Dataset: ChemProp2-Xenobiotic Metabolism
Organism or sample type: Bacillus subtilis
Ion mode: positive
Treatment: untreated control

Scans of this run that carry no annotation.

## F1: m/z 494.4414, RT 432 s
(57.071 12)
(74.097 100)
(77.877 4)
(104.950 5)
(104.958 5)
(107.911 5)
(159.991 5)
(303.312 12)
(303.352 10)

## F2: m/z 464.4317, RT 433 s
(57.071 11)
(74.097 100)
(76.874 5)
(130.834 6)

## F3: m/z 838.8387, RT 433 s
(90.977 51)
(129.988 3)
(158.964 49)
(226.951 100)
(294.939 6)
(362.926 21)
(430.912 6)

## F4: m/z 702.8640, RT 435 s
(90.977 65)
(158.964 63)
(218.066 6)
(226.952 100)
(294.938 3)
(362.924 4)

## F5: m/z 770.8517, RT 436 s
(90.977 57)
(158.964 54)
(226.952 100)
(362.927 10)

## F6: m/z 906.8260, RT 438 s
(74.097 3)
(90.977 45)
(129.988 3)
(158.964 52)
(217.897 13)
(226.951 100)
(294.939 7)
(303.342 4)
(362.926 23)
(430.913 6)

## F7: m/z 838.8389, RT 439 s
(90.977 47)
(158.964 48)
(226.951 100)
(294.939 6)
(303.315 6)
(362.927 21)
(430.913 6)

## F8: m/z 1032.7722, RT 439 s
(80.948 14)
(90.977 40)
(158.964 40)
(216.923 62)
(226.952 100)
(352.896 30)
(362.927 14)
(420.887 25)
(430.912 7)
(624.839 7)

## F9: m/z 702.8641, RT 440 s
(90.977 69)
(158.964 61)
(218.065 5)
(226.951 100)
(362.926 5)

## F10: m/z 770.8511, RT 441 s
(90.977 58)
(158.964 58)
(226.952 100)
(362.927 10)

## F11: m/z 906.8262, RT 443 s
(90.977 39)
(158.964 44)
(226.952 100)
(294.939 7)
(303.318 4)
(362.926 21)
(430.914 7)

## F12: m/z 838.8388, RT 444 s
(90.977 47)
(158.964 51)
(226.952 100)
(294.939 6)
(303.335 4)
(362.926 16)
(430.912 7)

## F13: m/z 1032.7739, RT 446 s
(80.948 16)
(90.977 36)
(158.964 40)
(216.923 65)
(226.952 100)
(229.966 6)
(352.899 27)
(362.926 15)
(420.886 29)
(430.913 10)

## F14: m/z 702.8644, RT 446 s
(90.977 68)
(158.964 58)
(218.062 5)
(226.952 100)
(362.926 5)

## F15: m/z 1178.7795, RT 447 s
(90.977 26)
(158.964 46)
(226.952 100)
(265.964 6)
(294.940 8)
(362.927 36)
(430.915 33)
(498.899 8)
(566.892 5)
(1001.262 4)

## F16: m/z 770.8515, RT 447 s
(90.977 56)
(158.964 55)
(226.951 100)
(294.937 4)
(303.333 3)
(362.926 9)

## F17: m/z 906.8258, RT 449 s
(90.977 43)
(158.964 50)
(226.952 100)
(294.938 6)
(303.307 3)
(303.346 3)
(362.926 22)
(430.913 9)

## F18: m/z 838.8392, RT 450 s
(90.977 46)
(158.964 46)
(226.952 100)
(294.939 4)
(362.926 19)
(430.913 5)

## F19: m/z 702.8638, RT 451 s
(90.977 76)
(158.964 63)
(226.952 100)
(362.926 5)

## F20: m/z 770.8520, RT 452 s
(90.977 61)
(158.964 56)
(226.952 100)
(294.938 4)
(362.926 10)

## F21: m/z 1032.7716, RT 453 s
(80.948 21)
(90.977 39)
(158.964 46)
(216.923 60)
(226.952 100)
(352.897 31)
(362.927 18)
(420.885 28)
(430.913 7)
(488.869 5)

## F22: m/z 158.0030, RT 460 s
(78.998 11)
(97.008 33)
(106.992 29)
(125.003 100)
(148.019 8)

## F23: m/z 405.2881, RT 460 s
(74.097 100)
(80.949 4)
(92.998 4)
(183.161 6)
(185.159 12)
(213.147 5)
(217.240 8)
(217.261 39)
(303.332 9)
(351.673 4)

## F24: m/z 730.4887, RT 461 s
(74.097 100)
(90.980 6)
(146.035 5)
(147.186 15)
(183.162 93)
(185.159 14)
(195.820 7)
(283.252 6)
(322.163 5)
(401.091 5)

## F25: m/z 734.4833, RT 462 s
(74.097 100)
(84.927 5)
(147.186 16)
(183.162 44)
(185.159 44)
(294.227 6)
(303.316 11)
(483.042 6)

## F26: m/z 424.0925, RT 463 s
(57.071 4)
(74.097 100)
(217.760 15)
(217.786 12)
(303.327 8)

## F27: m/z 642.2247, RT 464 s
(62.972 5)
(74.097 100)
(90.998 4)
(119.127 5)
(183.162 5)
(185.160 5)
(303.340 6)
(312.780 5)
(594.754 4)

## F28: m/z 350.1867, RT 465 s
(74.097 100)
(75.994 5)
(87.932 7)
(96.079 19)
(106.116 5)
(132.055 53)
(303.324 13)

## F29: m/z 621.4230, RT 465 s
(74.097 100)
(147.186 10)
(183.162 51)
(185.159 13)

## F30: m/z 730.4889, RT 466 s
(74.097 100)
(147.186 14)
(183.162 91)
(185.159 18)
(292.229 4)
